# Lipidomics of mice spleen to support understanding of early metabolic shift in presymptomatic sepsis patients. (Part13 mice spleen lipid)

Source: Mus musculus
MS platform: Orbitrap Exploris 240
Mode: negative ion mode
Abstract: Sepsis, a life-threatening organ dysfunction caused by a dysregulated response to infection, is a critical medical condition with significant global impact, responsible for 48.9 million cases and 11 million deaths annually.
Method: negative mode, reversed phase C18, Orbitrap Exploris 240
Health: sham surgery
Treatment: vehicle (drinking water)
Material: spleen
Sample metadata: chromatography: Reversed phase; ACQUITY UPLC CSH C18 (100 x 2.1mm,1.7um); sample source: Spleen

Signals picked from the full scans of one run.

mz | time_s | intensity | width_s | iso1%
342.992 | 39 | 4.1e5 | 5 | 24
219.060 | 39 | 4.0e5 | 5 | -
241.039 | 39 | 2.8e5 | 5 | -
325.017 | 39 | 2.1e5 | 5 | -
355.009 | 39 | 1.9e5 | 5 | -
253.015 | 39 | 1.7e5 | 5 | -
255.945 | 39 | 1.7e5 | 5 | -
251.966 | 39 | 1.6e5 | 5 | -
521.981 | 39 | 1.6e5 | 3 | -
309.963 | 40 | 8.4e5 | 5 | 17
339.955 | 40 | 7.1e5 | 5 | 24
329.085 | 40 | 6.7e5 | 5 | 22
247.963 | 40 | 1.6e5 | 4 | -
319.080 | 40 | 3.1e5 | 5 | -
254.937 | 40 | 1.8e5 | 5 | -
610.015 | 42 | 2.0e5 | 5 | 54
321.059 | 42 | 2.4e5 | 3 | -
439.922 | 43 | 4.1e5 | 2 | -
219.845 | 43 | 4.1e5 | 5 | -
684.034 | 43 | 3.5e5 | 3 | -
221.842 | 43 | 3.0e5 | 5 | -
441.919 | 43 | 2.7e5 | 3 | -
299.002 | 43 | 2.2e5 | 10 | -
401.950 | 43 | 2.1e5 | 3 | -
341.049 | 43 | 2.1e5 | 10 | 20
490.993 | 43 | 1.9e5 | 5 | -
426.952 | 43 | 1.8e5 | 3 | -
210.884 | 43 | 1.7e5 | 5 | -
407.940 | 43 | 1.6e5 | 3 | -
411.979 | 43 | 1.6e5 | 3 | -
267.002 | 44 | 3.5e5 | 5 | -
433.006 | 44 | 3.5e5 | 3 | -
304.958 | 44 | 2.9e5 | 4 | -
261.070 | 44 | 2.2e5 | 6 | -
212.882 | 44 | 1.9e5 | 3 | -
203.065 | 44 | 1.8e5 | 5 | -
299.043 | 44 | 1.4e6 | 3 | 15
323.969 | 44 | 8.6e5 | 5 | 14
373.045 | 44 | 6.5e5 | 5 | 35
569.209 | 44 | 5.3e5 | 3 | -
277.144 | 44 | 2.5e5 | 3 | -
295.091 | 44 | 2.4e5 | 3 | -
558.120 | 44 | 2.2e5 | 4 | -
269.000 | 44 | 1.8e5 | 4 | -
429.050 | 44 | 1.6e5 | 5 | -
420.250 | 45 | 1.4e6 | 3 | 28
253.145 | 45 | 1.4e6 | 3 | 16
374.244 | 45 | 1.3e6 | 3 | 27
315.058 | 45 | 9.7e5 | 3 | 22
269.131 | 45 | 9.0e5 | 3 | 19
325.184 | 45 | 8.2e5 | 4 | 20
203.087 | 45 | 7.4e5 | 8 | -
410.221 | 45 | 6.9e5 | 3 | -
661.250 | 45 | 6.8e5 | 2 | -
317.037 | 45 | 6.3e5 | 3 | -
488.237 | 45 | 5.6e5 | 3 | -
421.226 | 45 | 5.1e5 | 3 | -
529.165 | 45 | 4.8e5 | 4 | -
339.199 | 45 | 4.1e5 | 3 | -
351.034 | 45 | 4.0e5 | 4 | 33
824.425 | 45 | 3.8e5 | 3 | -
449.173 | 45 | 3.7e5 | 2 | -
277.184 | 45 | 3.3e5 | 5 | -
269.122 | 45 | 3.0e5 | 3 | -
459.202 | 45 | 2.8e5 | 3 | -
548.090 | 45 | 2.7e5 | 3 | -
351.217 | 45 | 2.6e5 | 3 | -
325.076 | 45 | 2.5e5 | 2 | -
395.005 | 45 | 2.4e5 | 3 | -
382.949 | 45 | 2.2e5 | 4 | -
379.069 | 45 | 2.0e5 | 3 | -
267.096 | 45 | 1.9e5 | 3 | -
291.200 | 45 | 1.8e5 | 5 | -
293.178 | 45 | 1.6e5 | 5 | -
225.025 | 46 | 1.5e6 | 5 | -
339.074 | 46 | 1.3e6 | 3 | -
538.061 | 46 | 1.3e6 | 4 | 28
226.006 | 46 | 1.2e6 | 3 | -
240.059 | 46 | 7.2e5 | 4 | -
241.056 | 46 | 5.5e5 | 4 | -
338.984 | 46 | 4.2e5 | 5 | -
487.112 | 46 | 3.6e5 | 3 | -
375.024 | 46 | 2.4e5 | 4 | -
404.150 | 46 | 2.4e5 | 4 | -
384.949 | 46 | 2.1e5 | 5 | -
248.900 | 46 | 2.1e5 | 8 | -
335.117 | 46 | 1.8e5 | 3 | -
542.056 | 46 | 1.7e5 | 3 | -
508.876 | 46 | 1.6e5 | 12 | -
574.038 | 46 | 1.2e6 | 5 | 32
321.982 | 46 | 1.2e6 | 5 | 31
227.004 | 46 | 9.1e5 | 4 | -
493.242 | 46 | 3.4e5 | 12 | 32
578.032 | 46 | 3.3e5 | 4 | -
475.197 | 46 | 2.3e5 | 3 | -
677.221 | 46 | 2.0e5 | 4 | -
339.992 | 46 | 1.9e5 | 3 | -
503.085 | 47 | 1.1e6 | 5 | 46
297.153 | 47 | 1.1e6 | 6 | 16
431.027 | 47 | 1.1e6 | 4 | 28
433.964 | 47 | 8.1e5 | 5 | 36
381.987 | 47 | 7.1e5 | 5 | 21
261.115 | 47 | 6.7e5 | 3 | 14
608.036 | 47 | 6.6e5 | 5 | 53
459.980 | 47 | 5.4e5 | 3 | 25
449.951 | 47 | 4.6e5 | 3 | 30
301.006 | 47 | 3.9e5 | 4 | -
339.056 | 47 | 3.0e5 | 6 | -
398.035 | 47 | 2.4e5 | 6 | -
451.969 | 47 | 2.2e5 | 4 | 36
670.251 | 47 | 1.8e5 | 4 | -
423.936 | 48 | 7.8e5 | 5 | 33
405.011 | 48 | 7.6e5 | 5 | -
530.042 | 48 | 6.4e5 | 5 | 53
371.958 | 48 | 6.2e5 | 4 | -
327.034 | 48 | 5.1e5 | 5 | -
396.959 | 48 | 5.0e5 | 3 | -
328.956 | 48 | 3.8e5 | 4 | -
377.946 | 48 | 3.6e5 | 3 | -
371.041 | 48 | 3.5e5 | 3 | -
505.048 | 48 | 3.3e5 | 3 | -
329.029 | 48 | 3.1e5 | 5 | -
365.090 | 48 | 3.1e5 | 5 | -
293.087 | 48 | 6.1e5 | 4 | 14
367.918 | 48 | 4.1e5 | 6 | -
399.035 | 48 | 4.0e5 | 5 | 34
444.988 | 48 | 1.8e5 | 3 | -
386.931 | 48 | 1.7e5 | 5 | -
439.922 | 48 | 1.6e5 | 3 | -
549.090 | 49 | 1.3e6 | 3 | 51
568.014 | 49 | 1.1e6 | 3 | 46
201.071 | 49 | 1.6e5 | 8 | -
371.066 | 50 | 1.1e6 | 5 | 31
818.110 | 50 | 5.7e5 | 2 | -
415.086 | 50 | 5.5e5 | 4 | 26
285.065 | 50 | 5.3e5 | 3 | -
283.066 | 50 | 3.7e5 | 3 | -
417.046 | 50 | 3.6e5 | 4 | -
469.941 | 50 | 3.6e5 | 4 | 35
612.023 | 50 | 3.5e5 | 3 | 43
459.912 | 50 | 3.5e5 | 4 | -
622.052 | 50 | 3.4e5 | 3 | -
367.987 | 50 | 3.4e5 | 3 | -
576.048 | 50 | 3.2e5 | 2 | -
820.109 | 50 | 2.8e5 | 2 | -
407.933 | 50 | 2.2e5 | 5 | -
493.063 | 50 | 1.9e5 | 3 | -
487.993 | 50 | 1.0e6 | 6 | 39
429.987 | 50 | 8.8e5 | 4 | 33
399.901 | 50 | 8.0e5 | 4 | 16
603.991 | 50 | 6.5e5 | 3 | 48
451.016 | 50 | 5.9e5 | 4 | 34
391.963 | 50 | 4.3e5 | 3 | -
413.923 | 50 | 4.3e5 | 4 | -
401.993 | 50 | 4.0e5 | 3 | 30
682.055 | 50 | 3.7e5 | 4 | 61
403.895 | 50 | 3.4e5 | 3 | -
461.909 | 50 | 2.3e5 | 3 | -
445.041 | 50 | 2.2e5 | 3 | -
607.987 | 50 | 2.0e5 | 3 | -
417.962 | 50 | 1.9e5 | 5 | -
432.936 | 50 | 1.8e5 | 3 | -
444.040 | 50 | 1.7e5 | 3 | -
477.964 | 51 | 1.3e6 | 6 | 33
530.087 | 51 | 6.4e5 | 3 | 37
511.162 | 51 | 5.0e5 | 3 | -
540.115 | 51 | 4.1e5 | 3 | -
461.037 | 51 | 2.7e5 | 6 | -
311.223 | 51 | 2.6e5 | 5 | -
469.021 | 51 | 2.2e5 | 3 | -
494.109 | 51 | 2.1e5 | 5 | -
434.010 | 51 | 2.1e5 | 3 | -
317.100 | 51 | 1.4e6 | 3 | 13
309.174 | 51 | 6.8e5 | 3 | -
325.996 | 51 | 5.3e5 | 4 | -
336.025 | 51 | 5.0e5 | 3 | -
327.993 | 51 | 3.7e5 | 3 | -
414.995 | 51 | 3.3e5 | 4 | -
346.054 | 51 | 1.9e5 | 3 | -
309.207 | 52 | 1.7e5 | 6 | -
279.196 | 52 | 1.7e5 | 5 | -
459.040 | 53 | 1.5e6 | 7 | 36
299.026 | 53 | 1.1e6 | 5 | -
642.033 | 53 | 6.8e5 | 3 | 47
568.128 | 53 | 3.9e5 | 3 | -
401.051 | 53 | 3.4e5 | 4 | -
300.026 | 53 | 2.7e5 | 3 | -
655.061 | 53 | 2.1e5 | 3 | -
625.107 | 53 | 2.0e5 | 3 | -
301.023 | 53 | 1.8e5 | 3 | -
335.223 | 53 | 1.8e5 | 5 | -
441.937 | 53 | 9.5e5 | 4 | 29
451.966 | 53 | 8.5e5 | 4 | 19
470.978 | 53 | 8.1e5 | 4 | 25
445.976 | 53 | 7.9e5 | 5 | 30
313.078 | 53 | 7.8e5 | 4 | 20
497.954 | 53 | 7.2e5 | 4 | 34
606.056 | 53 | 6.8e5 | 4 | 51
507.983 | 53 | 5.8e5 | 3 | 34
456.005 | 53 | 5.2e5 | 3 | 32
